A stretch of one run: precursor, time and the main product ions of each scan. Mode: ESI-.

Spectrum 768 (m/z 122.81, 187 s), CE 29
122.85 (999), 107.88 (11), 104.87 (55), 103.99 (43), 93.01 (6), 90.76 (21), 79.92 (12), 77.76 (32), 59.90 (50), 58.87 (32)

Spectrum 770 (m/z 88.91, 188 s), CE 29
88.75 (999), 87.78 (155)

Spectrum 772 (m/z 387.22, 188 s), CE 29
369.04 (44), 328.71 (26), 224.97 (420), 207.12 (462), 189.14 (56), 178.76 (506), 160.87 (999), 158.87 (57), 142.76 (101), 130.96 (29), 118.86 (45), 112.92 (60)

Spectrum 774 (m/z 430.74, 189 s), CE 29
422.86 (169), 415.02 (87), 413.38 (88), 405.00 (58), 399.00 (47), 387.33 (999), 386.58 (314), 383.56 (31), 375.44 (50), 373.00 (43), 369.35 (57), 361.85 (39), 344.46 (52), 335.94 (51), 323.11 (92), 311.70 (47), 310.95 (36), 298.93 (38), 267.23 (151), 240.93 (51), 228.47 (38), 214.89 (195), 208.98 (29), 203.09 (59), 160.76 (102), 159.10 (29), 152.85 (46), 130.98 (30)

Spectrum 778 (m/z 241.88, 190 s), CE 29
226.01 (23), 224.94 (999)

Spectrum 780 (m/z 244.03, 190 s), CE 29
227.80 (63), 226.81 (999), 225.80 (71)

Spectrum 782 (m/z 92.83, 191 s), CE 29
92.85 (999), 89.99 (2)

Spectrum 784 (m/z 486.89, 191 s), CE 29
243.86 (875), 242.84 (107), 241.84 (999), 226.96 (36), 224.95 (40)

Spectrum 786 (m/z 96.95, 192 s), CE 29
96.67 (999), 52.71 (29)

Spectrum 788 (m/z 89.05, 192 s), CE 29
88.71 (999), 87.87 (154)

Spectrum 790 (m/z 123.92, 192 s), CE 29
123.78 (464), 105.88 (41), 104.76 (177), 92.97 (21), 90.84 (31), 79.72 (663), 79.04 (221), 61.70 (999), 59.87 (25)

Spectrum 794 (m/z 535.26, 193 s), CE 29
517.24 (90), 504.28 (59), 503.30 (999), 435.24 (24)

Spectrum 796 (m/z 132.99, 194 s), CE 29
132.82 (999), 114.75 (51), 88.67 (12)

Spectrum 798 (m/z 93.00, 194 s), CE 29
92.88 (999), 92.22 (310)

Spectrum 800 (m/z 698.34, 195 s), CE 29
667.40 (321), 666.38 (999)

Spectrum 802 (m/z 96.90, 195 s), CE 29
96.66 (999), 52.71 (29)

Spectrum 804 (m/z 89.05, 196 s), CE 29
88.77 (999), 87.85 (111)

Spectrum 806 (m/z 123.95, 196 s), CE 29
123.92 (473), 104.78 (55), 103.80 (42), 96.76 (37), 90.76 (29), 79.50 (861), 61.79 (999), 59.66 (40)

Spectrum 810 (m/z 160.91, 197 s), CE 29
160.99 (280), 142.91 (97), 141.80 (26), 141.07 (33), 132.88 (347), 130.93 (655), 130.07 (92), 129.01 (46), 124.87 (25), 117.94 (24), 116.76 (999), 116.02 (66), 114.71 (49), 112.86 (252), 102.64 (32), 100.88 (257), 98.83 (54), 97.82 (20), 96.75 (189), 88.70 (227), 86.90 (26), 85.85 (28), 84.91 (118), 82.89 (63), 80.71 (32), 72.72 (204), 70.96 (37), 58.82 (66)

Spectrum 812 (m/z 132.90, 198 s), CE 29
133.00 (999), 114.84 (53), 114.01 (7), 88.87 (18), 87.90 (7)

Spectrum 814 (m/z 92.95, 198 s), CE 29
92.74 (999), 71.91 (1)

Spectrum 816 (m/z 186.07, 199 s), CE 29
186.12 (93), 168.91 (68), 167.90 (526), 166.94 (999), 165.71 (346), 155.99 (61), 155.06 (95), 148.78 (182), 147.80 (515), 146.90 (275), 145.83 (155), 142.01 (97), 141.03 (331), 140.12 (127), 139.10 (66), 134.93 (113), 125.05 (544), 123.86 (390), 122.83 (201), 121.99 (114), 116.99 (95), 115.95 (145), 114.74 (61), 111.62 (57), 92.83 (203), 91.81 (263), 90.86 (178), 88.82 (99)

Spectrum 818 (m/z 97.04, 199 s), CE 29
96.76 (999), 52.71 (32)

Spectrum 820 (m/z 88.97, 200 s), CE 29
88.77 (999), 75.93 (1)

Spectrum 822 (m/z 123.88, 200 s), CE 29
123.89 (488), 104.93 (74), 103.78 (37), 90.91 (39), 79.67 (629), 78.66 (65), 61.72 (999), 59.67 (43)

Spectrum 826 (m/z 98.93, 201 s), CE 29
98.68 (999), 54.71 (41)

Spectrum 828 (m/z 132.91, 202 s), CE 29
132.99 (999), 114.91 (71), 114.23 (12), 100.85 (10), 88.89 (11), 87.88 (5)

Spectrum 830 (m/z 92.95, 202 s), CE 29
92.68 (999), 72.88 (5)

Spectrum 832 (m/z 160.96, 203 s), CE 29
160.88 (405), 142.71 (188), 141.99 (34), 133.11 (303), 132.51 (152), 130.89 (662), 130.16 (48), 128.92 (48), 124.93 (22), 117.87 (24), 116.89 (999), 116.22 (113), 114.88 (151), 112.88 (420), 102.91 (30), 100.66 (296), 98.83 (40), 96.91 (234), 88.92 (198), 88.03 (23), 86.84 (93), 84.76 (56), 82.75 (116), 80.81 (42), 72.78 (228), 70.88 (55), 58.67 (116)

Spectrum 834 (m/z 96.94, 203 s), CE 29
96.70 (999), 52.62 (27)

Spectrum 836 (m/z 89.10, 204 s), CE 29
88.68 (999), 87.73 (88)

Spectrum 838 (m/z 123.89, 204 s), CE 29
123.83 (543), 107.76 (27), 104.82 (115), 92.04 (22), 90.76 (30), 79.64 (744), 61.65 (999), 59.74 (34)

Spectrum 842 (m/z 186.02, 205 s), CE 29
168.84 (46), 167.94 (463), 166.81 (999), 165.85 (361), 157.08 (64), 154.89 (94), 154.15 (104), 148.92 (76), 147.94 (385), 146.84 (355), 145.98 (190), 141.99 (99), 140.97 (404), 140.11 (98), 139.05 (66), 135.94 (70), 134.91 (147), 133.89 (49), 124.90 (461), 123.90 (347), 122.86 (147), 121.65 (181), 116.96 (109), 115.90 (150), 93.88 (71), 92.80 (236), 91.85 (257), 90.77 (193)

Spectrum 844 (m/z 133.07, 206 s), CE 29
132.99 (999), 114.72 (78), 114.09 (7), 100.84 (16), 88.93 (15)

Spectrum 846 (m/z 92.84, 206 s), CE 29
92.76 (999), 91.78 (89)

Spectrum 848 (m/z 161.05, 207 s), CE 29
161.05 (317), 142.80 (177), 133.88 (31), 132.88 (382), 131.77 (27), 130.95 (570), 129.83 (79), 128.88 (67), 124.93 (62), 116.69 (999), 114.69 (69), 112.80 (320), 102.84 (46), 100.70 (297), 98.81 (78), 98.00 (34), 96.88 (218), 88.89 (222), 86.78 (66), 85.97 (46), 84.77 (101), 82.76 (121), 80.79 (23), 74.78 (41), 72.85 (226), 70.84 (42), 58.82 (91)

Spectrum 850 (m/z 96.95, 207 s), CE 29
96.64 (999), 52.63 (37)

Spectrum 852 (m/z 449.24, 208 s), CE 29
258.95 (42), 258.05 (37), 256.92 (676), 242.01 (74), 240.83 (999), 238.97 (214), 211.02 (20)

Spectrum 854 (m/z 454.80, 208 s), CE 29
431.26 (144), 423.20 (39), 417.19 (38), 413.21 (150), 411.26 (189), 398.50 (52), 395.23 (999), 392.09 (94), 382.31 (60), 373.05 (36), 354.40 (34), 339.01 (24), 331.34 (21), 323.96 (120), 282.04 (23), 256.33 (22), 243.17 (116), 220.54 (25), 219.13 (59), 171.12 (23), 160.84 (34)

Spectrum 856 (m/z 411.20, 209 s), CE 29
220.71 (999), 202.94 (58), 188.96 (92), 160.98 (561), 148.83 (175), 146.95 (25), 142.95 (86), 130.93 (41)

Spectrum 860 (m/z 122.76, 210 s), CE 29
122.85 (999), 107.88 (11), 104.84 (46), 103.79 (36), 93.78 (25), 90.87 (31), 78.89 (29), 77.85 (32), 59.70 (24), 58.76 (50)

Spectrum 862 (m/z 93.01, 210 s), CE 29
92.82 (999), 61.90 (2), 59.92 (1)

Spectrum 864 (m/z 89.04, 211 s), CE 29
88.65 (999), 87.72 (130)

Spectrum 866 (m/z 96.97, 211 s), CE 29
96.64 (999), 52.77 (30)

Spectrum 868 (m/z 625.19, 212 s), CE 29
607.30 (999), 415.27 (48), 397.28 (228)

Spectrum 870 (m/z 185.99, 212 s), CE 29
186.09 (75), 167.92 (499), 166.90 (999), 165.75 (400), 155.01 (142), 153.92 (94), 148.97 (99), 147.89 (415), 146.88 (367), 145.71 (131), 142.04 (45), 140.90 (343), 140.02 (53), 126.02 (53), 124.98 (304), 124.02 (353), 122.92 (145), 121.81 (86), 120.89 (53), 116.97 (120), 115.87 (144), 110.44 (103), 92.81 (155), 91.85 (242), 90.82 (94), 89.85 (73), 88.71 (61), 87.66 (46)

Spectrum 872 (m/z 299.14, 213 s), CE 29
282.11 (90), 281.12 (446), 278.97 (33), 264.23 (148), 263.21 (620), 237.03 (34), 230.09 (44), 220.04 (67), 219.07 (372), 211.09 (191), 202.03 (124), 200.97 (999), 199.04 (77), 193.09 (156), 183.97 (56), 182.99 (832), 182.00 (41), 180.95 (314), 169.09 (35), 164.92 (176), 157.03 (47), 154.95 (180), 148.98 (276), 142.84 (357), 138.94 (76), 137.03 (60), 96.83 (94), 94.96 (34)

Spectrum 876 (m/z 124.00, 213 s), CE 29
123.78 (534), 105.69 (29), 104.62 (128), 95.00 (22), 90.78 (39), 79.67 (673), 61.76 (999), 59.81 (35)

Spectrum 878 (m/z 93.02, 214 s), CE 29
92.88 (999), 91.81 (88)

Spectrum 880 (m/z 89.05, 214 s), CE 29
88.76 (999), 87.90 (144)

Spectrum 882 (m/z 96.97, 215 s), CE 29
96.71 (999), 52.75 (19)

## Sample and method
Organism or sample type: Nicotiana tabacum
Sample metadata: method: LC-MS negative ion mode, Thermo LTQ; material: leaf; strain: White Burley
Project: M-CMV infected Nicotiana tabacum
Repository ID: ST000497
